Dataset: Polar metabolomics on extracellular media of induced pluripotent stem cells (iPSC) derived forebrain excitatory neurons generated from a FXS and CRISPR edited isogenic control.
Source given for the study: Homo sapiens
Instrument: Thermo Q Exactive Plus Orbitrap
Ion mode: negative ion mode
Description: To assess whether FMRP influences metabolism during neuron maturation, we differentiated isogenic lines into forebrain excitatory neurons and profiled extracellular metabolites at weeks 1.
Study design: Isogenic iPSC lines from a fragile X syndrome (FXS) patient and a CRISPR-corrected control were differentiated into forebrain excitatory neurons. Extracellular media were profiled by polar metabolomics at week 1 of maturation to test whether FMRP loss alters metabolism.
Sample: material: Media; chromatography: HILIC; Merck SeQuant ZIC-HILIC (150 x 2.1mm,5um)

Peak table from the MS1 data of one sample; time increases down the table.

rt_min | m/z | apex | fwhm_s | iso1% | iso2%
6.54 | 96.976 | 1.1e5 | 66 | - | -
6.54 | 135.044 | 8.4e4 | 33 | - | -
6.54 | 172.070 | 6.6e4 | 14 | - | -
6.54 | 262.029 | 6.1e4 | 10 | - | -
6.54 | 156.065 | 5.4e4 | 33 | - | -
6.54 | 312.012 | 4.1e4 | 17 | - | -
6.57 | 150.030 | 1.6e5 | 53 | - | -
6.57 | 116.081 | 1.5e5 | 16 | - | -
6.57 | 155.035 | 1.4e5 | 52 | - | -
6.57 | 242.104 | 1.2e5 | 19 | - | -
6.57 | 325.185 | 9.9e4 | 80 | - | -
6.57 | 182.046 | 9.3e4 | 44 | - | -
6.57 | 172.051 | 9.1e4 | 47 | - | -
6.57 | 162.030 | 8.7e4 | 21 | - | -
6.57 | 158.054 | 7.7e4 | 42 | - | -
6.57 | 170.046 | 7.7e4 | 46 | - | -
6.57 | 187.097 | 7.3e4 | 23 | - | -
6.57 | 187.081 | 7.0e4 | 10 | - | -
6.57 | 229.072 | 6.9e4 | 19 | - | -
6.57 | 227.093 | 6.6e4 | 3 | - | -
6.57 | 115.029 | 6.5e4 | 37 | - | -
6.57 | 143.070 | 4.8e4 | 43 | - | -
6.57 | 281.151 | 4.6e4 | 99 | - | -
6.57 | 273.111 | 4.2e4 | 9 | - | -
6.57 | 246.057 | 3.8e4 | 4 | - | -
6.57 | 242.068 | 3.7e4 | 11 | - | -
6.57 | 256.136 | 3.7e4 | 10 | - | -
6.57 | 223.108 | 3.4e4 | 4 | - | -
6.59 | 116.065 | 2.6e5 | 14 | - | -
6.59 | 201.078 | 2.0e5 | 43 | - | -
6.59 | 214.073 | 2.0e5 | 37 | - | -
6.59 | 164.046 | 1.7e5 | 20 | - | -
6.59 | 117.020 | 1.6e5 | 20 | - | -
6.59 | 152.046 | 1.5e5 | 44 | - | -
6.59 | 120.019 | 1.5e5 | 61 | - | -
6.59 | 211.073 | 1.4e5 | 21 | - | -
6.59 | 159.030 | 1.2e5 | 16 | - | -
6.59 | 154.061 | 1.2e5 | 46 | - | -
6.59 | 213.078 | 1.2e5 | 37 | - | -
6.59 | 143.035 | 1.1e5 | 7 | - | -
6.59 | 158.035 | 1.1e5 | 57 | - | -
6.59 | 135.019 | 1.0e5 | 17 | - | -
6.59 | 203.057 | 9.5e4 | 19 | - | -
6.59 | 140.045 | 9.1e4 | 16 | - | -
6.59 | 98.035 | 8.9e4 | 43 | - | -
6.59 | 185.046 | 8.8e4 | 49 | - | -
6.59 | 197.083 | 7.9e4 | 39 | - | -
6.59 | 147.055 | 7.7e4 | 14 | - | -
6.59 | 189.041 | 7.6e4 | 14 | - | -
6.59 | 117.045 | 7.3e4 | 34 | - | -
6.59 | 212.057 | 7.3e4 | 30 | - | -
6.59 | 94.040 | 6.8e4 | 6 | - | -
6.59 | 144.019 | 6.3e4 | 13 | - | -
6.59 | 187.073 | 6.3e4 | 10 | - | -
6.59 | 227.068 | 6.0e4 | 7 | - | -
6.59 | 108.044 | 6.0e4 | 43 | - | -
6.59 | 181.051 | 5.7e4 | 9 | - | -
6.59 | 190.062 | 5.6e4 | 35 | - | -
6.59 | 199.098 | 5.1e4 | 14 | - | -
6.59 | 240.871 | 5.0e4 | 33 | - | -
6.59 | 237.871 | 4.5e4 | 9 | - | -
6.59 | 134.972 | 4.3e4 | 7 | - | -
6.59 | 208.934 | 4.2e4 | 7 | - | -
6.59 | 487.197 | 4.0e4 | 13 | - | -
6.59 | 293.116 | 3.9e4 | 4 | - | -
6.59 | 321.122 | 3.3e4 | 4 | - | -
6.60 | 289.071 | 1.2e5 | 11 | - | -
6.60 | 291.066 | 4.0e4 | 13 | - | -
6.61 | 125.034 | 2.5e5 | 66 | - | -
6.61 | 156.056 | 1.9e5 | 40 | - | -
6.61 | 191.093 | 1.8e5 | 21 | - | -
6.61 | 188.057 | 1.7e5 | 39 | - | -
6.61 | 162.078 | 1.7e5 | 42 | - | -
6.61 | 174.067 | 1.7e5 | 50 | - | -
6.61 | 166.061 | 1.7e5 | 44 | - | -
6.61 | 169.051 | 1.5e5 | 40 | - | -
6.61 | 135.067 | 1.5e5 | 50 | - | -
6.61 | 151.062 | 1.3e5 | 11 | - | -
6.61 | 298.091 | 1.3e5 | 13 | - | -
6.61 | 151.050 | 1.3e5 | 61 | - | -
6.61 | 229.084 | 1.2e5 | 11 | - | -
6.61 | 137.046 | 1.1e5 | 7 | - | -
6.61 | 177.041 | 1.1e5 | 13 | - | -
6.61 | 148.062 | 1.1e5 | 50 | - | -
6.61 | 227.105 | 1.0e5 | 7 | - | -
6.61 | 104.024 | 1.0e5 | 13 | - | -
6.61 | 215.093 | 1.0e5 | 43 | - | -
6.61 | 167.057 | 9.9e4 | 47 | - | -
6.61 | 176.046 | 9.4e4 | 42 | - | -
6.61 | 185.111 | 9.4e4 | 105 | - | -
6.61 | 218.068 | 9.4e4 | 37 | - | -
6.61 | 226.073 | 9.1e4 | 21 | - | -
6.61 | 201.089 | 8.6e4 | 42 | - | -
6.61 | 108.032 | 8.3e4 | 39 | - | -
6.61 | 219.088 | 8.2e4 | 16 | - | -
6.61 | 100.984 | 8.1e4 | 49 | - | -
6.61 | 149.035 | 7.9e4 | 37 | - | -
6.61 | 138.019 | 7.7e4 | 13 | - | -
6.61 | 220.083 | 7.6e4 | 20 | - | -
6.61 | 267.100 | 7.6e4 | 19 | - | -
